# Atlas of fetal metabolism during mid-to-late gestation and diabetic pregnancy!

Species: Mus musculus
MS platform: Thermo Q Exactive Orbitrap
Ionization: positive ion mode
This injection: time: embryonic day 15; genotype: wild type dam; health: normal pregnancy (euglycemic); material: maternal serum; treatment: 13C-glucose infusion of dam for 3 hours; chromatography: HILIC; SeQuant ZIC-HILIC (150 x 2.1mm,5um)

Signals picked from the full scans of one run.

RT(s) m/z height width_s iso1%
896 136.021 4.4e4 35 -
896 233.967 2.2e4 130 -
896 256.983 1.3e4 145 -
896 280.982 1.1e4 141 -
896 212.114 1.0e4 42 -
896 309.164 7.7e3 141 -
896 313.932 6.5e3 88 -
896 450.009 6.4e3 102 -
896 379.898 5.9e3 102 -
896 541.041 5.8e3 56 -
896 195.065 5.7e3 141 -
899 250.993 4.0e4 134 -
899 235.080 2.6e4 263 -
899 434.865 6.8e3 99 -
899 355.943 6.8e3 99 -
899 347.965 5.7e3 85 -
899 205.118 5.2e3 81 -
899 253.966 4.7e3 42 -
899 220.177 4.6e3 85 -
899 299.956 4.6e3 88 -
903 193.094 9.2e4 116 8
903 346.981 4.5e4 102 16
903 122.081 4.3e4 229 -
903 212.012 4.2e4 14 -
903 261.120 4.0e4 172 -
903 198.000 3.9e4 155 -
903 375.936 3.8e4 127 -
903 212.084 3.3e4 249 -
903 370.980 2.4e4 102 18
903 373.944 2.1e4 113 -
903 174.000 1.9e4 141 -
903 311.944 1.5e4 95 -
903 294.024 1.1e4 130 -
903 117.070 9.7e3 203 -
903 277.094 9.0e3 138 -
903 199.979 7.7e3 138 -
903 155.990 7.1e3 109 -
903 171.088 7.0e3 92 -
903 274.175 6.6e3 74 -
903 180.002 6.3e3 63 -
903 177.148 6.2e3 155 -
903 235.977 6.2e3 102 -
903 151.086 5.0e3 71 -
903 453.879 5.0e3 74 -
903 160.060 4.7e3 70 -
903 335.944 4.6e3 60 -
903 353.933 4.5e3 31 -
906 351.936 5.4e4 113 -
906 274.993 3.7e4 116 -
906 378.899 2.9e4 116 -
906 269.004 1.6e4 116 -
906 277.956 1.6e4 124 -
906 432.886 1.5e4 113 -
906 150.112 1.1e4 352 -
906 257.966 9.9e3 116 -
906 223.979 6.7e3 116 -
906 367.910 6.3e3 85 -
906 195.977 5.7e3 120 -
906 572.824 4.9e3 53 -
910 273.959 6.3e4 123 -
910 257.152 2.7e4 123 -
910 454.867 1.4e4 127 -
910 284.196 1.4e4 144 -
910 221.016 1.4e4 141 -
910 352.919 7.0e3 95 -
910 414.875 6.3e3 92 -
910 144.043 5.8e3 134 -
910 189.148 5.6e3 74 -
910 118.120 5.0e3 32 -
910 274.273 4.8e3 49 -
910 412.886 4.8e3 39 -
910 215.102 4.6e3 49 -
910 356.888 4.6e3 53 -
910 166.097 4.6e3 28 -
910 216.122 4.5e3 17 -
910 471.881 4.5e3 31 -
914 197.016 7.6e4 141 -
914 209.068 4.4e4 99 -
914 251.977 2.8e4 138 -
914 173.016 1.7e4 127 -
914 240.047 1.0e4 148 -
914 275.977 1.0e4 127 -
914 313.954 8.5e3 113 -
914 331.943 8.0e3 134 -
914 390.876 8.0e3 88 -
914 218.935 7.6e3 172 -
914 496.868 6.5e3 88 -
914 135.080 5.4e3 95 -
917 297.959 4.7e4 152 -
917 212.137 1.1e4 74 -
917 278.902 6.5e3 134 -
917 316.990 6.0e3 88 -
917 275.942 5.6e3 113 -
917 552.833 4.9e3 35 -
917 253.179 4.7e3 35 -
921 452.879 2.3e4 109 -
921 289.933 5.5e3 77 -
921 156.138 4.4e3 17 -
924 274.943 2.2e4 127 -
924 298.958 5.5e3 70 -
